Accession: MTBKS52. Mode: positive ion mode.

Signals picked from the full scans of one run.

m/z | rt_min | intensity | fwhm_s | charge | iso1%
604.137 | 3.81 | 6.0e1 | 7 | - | -
338.547 | 3.81 | 3.2e1 | 6 | - | -
680.065 | 3.81 | 5.1e1 | 5 | - | -
608.608 | 3.81 | 4.2e1 | 5 | - | -
681.082 | 3.81 | 3.6e1 | 5 | - | -
580.577 | 3.81 | 3.5e1 | 2 | - | -
585.327 | 3.81 | 3.3e1 | 6 | - | -
580.703 | 3.81 | 3.2e1 | 3 | - | -
1185.260 | 3.81 | 2.7e1 | 4 | - | -
318.200 | 3.82 | 3.1e1 | 4 | - | -
318.034 | 3.85 | 2.5e1 | 6 | - | -
605.135 | 3.85 | 2.3e1 | 6 | - | -
634.059 | 3.86 | 8.4e1 | 3 | - | -
608.102 | 3.86 | 6.8e1 | 3 | 1 | 57
635.067 | 3.86 | 6.8e1 | 4 | - | -
989.313 | 3.86 | 5.1e1 | 3 | - | -
1217.215 | 3.86 | 4.7e1 | 5 | - | -
607.602 | 3.86 | 4.3e1 | 5 | - | -
461.102 | 3.86 | 3.5e1 | 7 | - | -
933.260 | 3.86 | 3.3e1 | 3 | - | -
1796.384 | 3.86 | 2.4e1 | 3 | - | -
259.111 | 3.86 | 2.4e1 | 9 | - | -
1214.209 | 3.86 | 8.9e1 | 4 | - | -
614.139 | 3.86 | 6.0e1 | 6 | - | -
986.312 | 3.86 | 4.9e1 | 6 | - | -
584.321 | 3.86 | 4.4e1 | 3 | - | -
1193.288 | 3.86 | 2.3e1 | 4 | - | -
207.136 | 3.87 | 4.2e1 | 4 | - | -
600.611 | 3.87 | 3.7e1 | 3 | - | -
302.207 | 3.87 | 3.2e1 | 4 | - | -
1002.310 | 3.87 | 3.0e1 | 2 | - | -
757.197 | 3.91 | 7.2e1 | 3 | - | -
723.090 | 3.91 | 4.8e1 | 3 | - | -
1175.309 | 3.91 | 4.5e1 | 2 | - | -
1229.234 | 3.91 | 3.0e1 | 4 | - | -
463.183 | 3.92 | 5.6e1 | 4 | - | -
209.154 | 3.92 | 8.9e1 | 3 | - | -
773.216 | 3.92 | 3.0e1 | 4 | - | -
663.076 | 3.92 | 2.3e1 | 6 | - | -
447.091 | 3.93 | 6.7e1 | 3 | - | -
